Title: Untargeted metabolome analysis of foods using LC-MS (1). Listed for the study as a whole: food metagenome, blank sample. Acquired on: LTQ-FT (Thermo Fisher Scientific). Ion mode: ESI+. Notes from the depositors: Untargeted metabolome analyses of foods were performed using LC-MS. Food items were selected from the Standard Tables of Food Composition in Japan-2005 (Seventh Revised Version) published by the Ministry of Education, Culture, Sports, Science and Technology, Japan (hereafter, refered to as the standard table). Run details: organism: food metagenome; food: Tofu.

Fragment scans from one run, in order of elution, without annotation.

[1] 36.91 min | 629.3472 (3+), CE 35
341.2993:11 342.2393:4 470.3039:4 472.6965:5 510.2896:3 521.0338:100 521.8812:7 559.2032:6 562.2155:3 570.5042:14 589.6568:4 591.7618:13 600.1953:4 605.8742:5 617.5432:9 618.4370:8 700.6170:42 701.5922:3 716.4184:13 732.4724:4 764.4838:20 765.0963:23 828.5538:4 829.4481:3 838.2647:3 846.4729:16 847.4328:7 916.7184:4 917.4626:3 943.5040:7 1040.6598:8 1041.7174:3

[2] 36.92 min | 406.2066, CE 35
191.0545:5 209.0407:100 227.1151:85 272.9123:4 348.7752:3 388.2277:13 389.0427:13

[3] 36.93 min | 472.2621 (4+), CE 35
347.7224:37 374.4189:4 409.9403:25 415.2520:9 423.8943:43 424.8886:3 444.0679:12 520.8476:100 521.5372:51 559.3732:5 570.5861:8 591.7114:4 730.2786:5 747.3925:6 846.5151:7

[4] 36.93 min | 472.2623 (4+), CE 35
347.7077:29 401.4079:3 409.8632:10 415.0885:7 423.8685:26 443.9685:9 521.0095:100 559.3575:5 570.6185:4 591.6140:4 730.3370:3 747.4723:4 846.5052:5

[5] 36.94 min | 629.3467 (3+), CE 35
341.2866:7 472.3963:4 488.4315:4 510.3281:4 512.2241:7 521.0565:100 559.2756:5 570.5776:16 589.4669:5 591.6492:10 600.1180:8 617.1030:6 617.9252:7 700.6622:34 715.9960:8 764.7538:35 765.5878:6 829.5365:3 838.3511:3 846.5391:20 847.5749:6 943.5315:9 1040.7421:10 1041.7151:3

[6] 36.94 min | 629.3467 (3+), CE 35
341.2344:8 342.2212:4 359.1289:3 472.5439:4 521.0759:100 521.9470:7 559.2879:6 570.5912:17 589.4841:4 591.5410:8 592.1437:5 600.1507:4 617.1272:3 618.2156:8 700.7010:30 701.6573:5 764.7366:36 765.7064:7 829.4232:4 838.2991:5 846.5600:16 847.4792:6 943.5510:7 944.6423:3 1040.6187:7

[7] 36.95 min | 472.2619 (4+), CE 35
347.7346:30 409.9450:15 415.1723:6 423.7891:24 424.4465:7 443.9905:9 521.0511:100 521.9573:6 559.2397:4 570.3377:4 730.3661:3 846.4644:5 1852.2791:12

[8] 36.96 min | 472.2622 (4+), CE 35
347.6999:29 409.7789:8 415.3108:6 423.7651:21 424.4448:6 444.0712:7 521.0206:100 521.9782:3 570.5722:7 730.3817:4 747.3806:4 846.4937:4

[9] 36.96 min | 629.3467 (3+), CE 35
341.2439:6 342.1642:3 415.3287:3 472.5545:4 512.2542:4 521.0725:100 522.0132:6 559.2391:5 570.5482:13 591.5281:6 592.2369:4 600.0546:3 617.4592:5 618.2786:7 700.6652:32 701.5766:5 764.8053:31 765.8364:4 838.3662:3 846.4842:16 847.6237:5 943.6177:5 944.6192:4 1040.5608:4 1041.7452:4

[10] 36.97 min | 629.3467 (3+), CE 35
341.3005:7 415.1033:3 472.5276:4 512.0475:3 521.0373:100 521.9767:3 559.2087:7 570.4234:9 571.0820:4 591.7452:9 599.8522:4 605.8878:5 617.9033:9 700.4430:19 701.0582:12 764.7314:24 838.2452:4 846.4886:20 847.4999:6 943.5906:6 1040.6289:7 1041.7512:4 1844.6893:5

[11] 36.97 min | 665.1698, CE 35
255.0860:34 417.2260:12 503.1619:100 579.0397:4 646.8953:3

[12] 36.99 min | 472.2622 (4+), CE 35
347.8074:29 409.7936:11 410.4923:3 415.2154:6 423.9404:26 443.9088:7 521.0897:100 521.9800:9 559.1982:4 570.6127:5 730.3173:4 846.4866:5

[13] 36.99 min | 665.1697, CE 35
255.0915:40 417.0860:13 485.1651:3 503.1284:100 647.0010:5

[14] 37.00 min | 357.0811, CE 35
136.9806:19 147.0407:33 163.1296:9 175.0795:4 180.8721:55 207.1298:4 210.2459:3 223.2110:3 224.0481:8 226.9264:9 228.1215:11 279.2394:10 285.1415:16 294.8228:19 298.2866:22 312.3304:4 315.8030:5 321.8949:3 333.7780:5 335.6514:3 338.2985:69 339.1094:100 346.1393:17 348.4011:29

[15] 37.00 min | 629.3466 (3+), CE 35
341.2153:8 342.2354:4 359.2597:3 521.0386:100 522.0427:9 559.1948:6 570.6448:13 591.6610:10 606.2697:5 617.5905:5 618.2987:5 700.6424:35 701.5009:6 764.7866:26 765.7263:7 829.4909:4 838.1735:5 846.4822:14 847.5428:6 943.5991:5 1040.6743:5

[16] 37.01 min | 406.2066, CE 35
162.9114:3 209.0833:37 227.0063:100 273.0568:8 387.9321:4 388.7402:28 393.9071:3

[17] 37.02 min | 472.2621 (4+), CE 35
347.7388:33 348.5488:4 409.9633:10 415.2188:9 423.9922:29 444.0518:8 521.0717:100 521.9923:8 559.4062:4 570.6268:8 730.4113:4 747.4319:3 846.5451:5

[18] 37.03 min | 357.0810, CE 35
129.0957:16 136.9859:83 147.1169:98 150.0083:17 153.1224:18 163.1875:18 165.0527:81 173.8721:26 177.0172:7 180.8083:64 187.1960:25 191.0554:14 196.9595:81 212.9952:30 216.1909:22 227.2114:16 243.3047:47 255.9824:28 276.1654:10 278.1593:19 283.3458:46 292.9444:23 295.0208:24 298.0262:15 299.2083:11 304.2661:15 310.2460:16 311.3201:43 312.0425:30 315.6746:18 320.9117:16 327.1224:30 339.3397:51 340.2240:65 347.8963:100

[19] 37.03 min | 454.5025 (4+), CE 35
324.0424:24 409.9717:13 415.1768:6 423.9488:25 426.2174:10 436.9757:6 485.5095:100 486.4704:4 534.8404:4 535.6183:6 567.9406:5 730.2695:4 747.3712:4 846.5456:3

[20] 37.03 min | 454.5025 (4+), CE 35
324.0362:24 409.9348:12 415.0844:7 423.9460:30 426.2783:9 436.9997:5 485.5240:100 486.3992:5 534.8831:4 535.6110:8 567.8573:5 730.3105:3 747.4647:3 846.4465:4

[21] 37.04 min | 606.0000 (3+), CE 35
341.2545:5 342.2840:3 485.5547:100 486.5201:8 535.1475:15 535.9096:3 568.0755:13 591.5290:7 594.1104:4 594.8769:6 665.1779:22 728.9807:11 729.7399:14 802.6022:5 846.4894:19 847.5109:9 872.5330:6 873.5616:3 969.6352:7 970.7658:4

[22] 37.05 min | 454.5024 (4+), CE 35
324.1619:22 409.9625:11 415.3257:8 423.9319:29 426.2444:11 436.9007:8 485.5974:100 535.0554:8 535.7755:3 567.8417:3 730.3061:4

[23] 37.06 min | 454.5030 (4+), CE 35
324.0290:23 409.9718:12 415.2605:6 423.9479:26 426.2219:11 436.7938:5 485.4751:100 535.2335:8 567.8751:4 730.3137:4 747.4598:4

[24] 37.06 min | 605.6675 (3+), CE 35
341.2556:7 342.2548:3 437.1047:4 476.4650:3 485.5015:100 486.4832:14 488.4901:4 534.8071:5 535.6017:12 568.0435:12 591.3493:4 592.1471:4 594.1388:5 665.1641:23 666.1248:3 729.2796:22 730.1676:10 732.5534:4 795.5014:4 802.5105:3 829.4623:4 846.4584:17 847.5195:10 872.4871:9 873.5681:5 969.6511:6 970.6567:4

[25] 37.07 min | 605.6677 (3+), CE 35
341.2493:8 485.5242:100 486.5070:4 534.8764:8 535.6911:4 567.9795:14 591.3849:5 594.3683:5 665.1271:19 729.2322:28 732.4377:3 829.3956:4 846.5037:15 847.5508:6 872.5754:6 873.7004:3 969.5872:9

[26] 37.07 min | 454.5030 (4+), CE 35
324.1368:26 374.3044:3 409.9859:14 415.1086:5 423.7807:20 424.4077:11 426.3268:11 436.9243:6 485.5265:100 486.5075:7 535.0976:7 535.8441:5 568.2898:4 730.3582:3 846.5313:4

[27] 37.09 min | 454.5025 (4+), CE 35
324.0819:24 409.9698:12 415.3362:5 423.9091:27 426.2756:12 436.9568:6 485.5112:100 534.9290:4 535.6117:8 567.8423:5 730.2969:4 846.4907:4

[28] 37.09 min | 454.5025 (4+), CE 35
324.1899:30 410.0080:13 415.1053:6 423.9558:25 424.8647:3 426.3367:12 436.9329:6 485.5311:100 486.5089:6 534.8861:6 535.7814:8 568.0588:5 730.2759:4 846.5699:4

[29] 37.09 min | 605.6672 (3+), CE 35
341.1813:6 485.5558:100 486.5695:7 535.1964:13 536.0282:3 567.9929:8 591.5571:4 594.3610:9 665.2280:26 729.1577:24 730.2063:6 747.6552:3 846.4920:21 847.6124:10 872.5298:7 873.6629:3 969.5453:8 970.5781:3

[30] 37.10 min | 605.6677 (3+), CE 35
341.2261:11 359.1359:4 436.7974:5 476.8965:6 485.3692:100 486.0810:53 487.3218:3 488.5594:4 535.1172:27 567.9085:16 591.6288:10 594.3278:10 617.3848:4 664.9643:27 665.6513:15 729.2546:34 730.2000:5 732.4697:5 795.4722:4 802.8924:7 829.4100:6 846.5095:26 847.5178:11 872.6234:12 873.5585:4 969.6092:11 970.5339:4

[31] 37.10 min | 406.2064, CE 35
209.0965:5 226.9922:100 388.2521:12 388.9991:16

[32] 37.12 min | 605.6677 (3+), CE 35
341.2025:7 359.3444:3 437.4492:3 476.8887:3 485.4014:100 486.0410:28 488.5035:3 535.1882:22 567.9283:9 591.2971:3 594.2127:7 665.0634:31 666.1412:4 728.9258:16 729.6646:17 732.4288:4 829.5240:4 846.4579:24 847.4927:11 872.5583:10 873.5229:4 969.5679:9 970.5862:4

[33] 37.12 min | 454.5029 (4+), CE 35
324.0135:23 409.9696:11 415.0928:4 423.7863:25 424.5649:10 426.1530:9 436.8880:7 485.5305:100 486.4164:11 534.8755:5 535.6959:7 730.3315:3 747.3895:4 846.5771:3

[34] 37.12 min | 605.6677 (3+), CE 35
341.2250:4 342.1595:4 359.2619:3 437.1063:4 485.5522:100 486.5767:8 534.8683:5 535.6154:11 567.9966:13 591.4780:8 594.2251:5 665.1786:18 666.1208:5 729.2286:18 730.1656:5 829.4858:4 846.4422:14 847.5192:8 848.5908:3 872.5449:7 969.5767:6

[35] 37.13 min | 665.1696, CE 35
255.0892:91 417.1169:100 503.1208:50 579.0892:6 620.8745:3 646.9753:4

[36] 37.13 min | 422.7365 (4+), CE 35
293.1297:16 333.4280:44 451.0148:13 482.2035:11 490.6661:4 499.5518:100 500.4726:8 531.1500:7 549.1322:7 574.2739:3 592.2979:19 593.3572:6 605.6763:8 691.3638:7

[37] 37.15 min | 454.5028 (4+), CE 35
324.0016:27 409.9931:13 415.1602:5 424.0201:36 426.2571:14 435.8553:3 436.8017:3 485.5514:100 486.4388:11 535.2276:10 536.0182:3 567.8582:5

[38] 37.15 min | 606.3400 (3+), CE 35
341.2599:10 342.1953:4 359.1850:4 437.1328:5 476.6728:4 485.3205:100 486.0219:60 487.1815:6 534.8682:6 535.6625:13 567.9178:20 585.1358:4 591.4831:17 594.3505:6 595.0194:5 617.3585:4 647.5245:3 665.1915:30 666.0612:6 729.2613:35 730.1978:12 795.6544:4 802.7636:8 828.4581:4 829.5231:6 830.5038:3 846.4536:23 847.5149:14 848.4309:3 872.5610:10 873.5740:6 969.6486:9 970.7007:7

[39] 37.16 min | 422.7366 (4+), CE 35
293.2090:16 333.4201:39 451.0411:11 482.2843:12 499.5488:100 500.5557:4 531.2243:6 549.1151:8 592.2687:19 593.3514:6 605.7225:8 691.3633:5

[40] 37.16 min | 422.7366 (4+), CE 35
273.7371:4 293.1524:12 333.4345:34 450.8691:8 451.6214:3 482.1924:8 499.5517:100 500.5114:7 531.2477:4 549.0887:6 592.3525:21 593.3232:6 605.6864:9 691.4044:4 692.4184:3
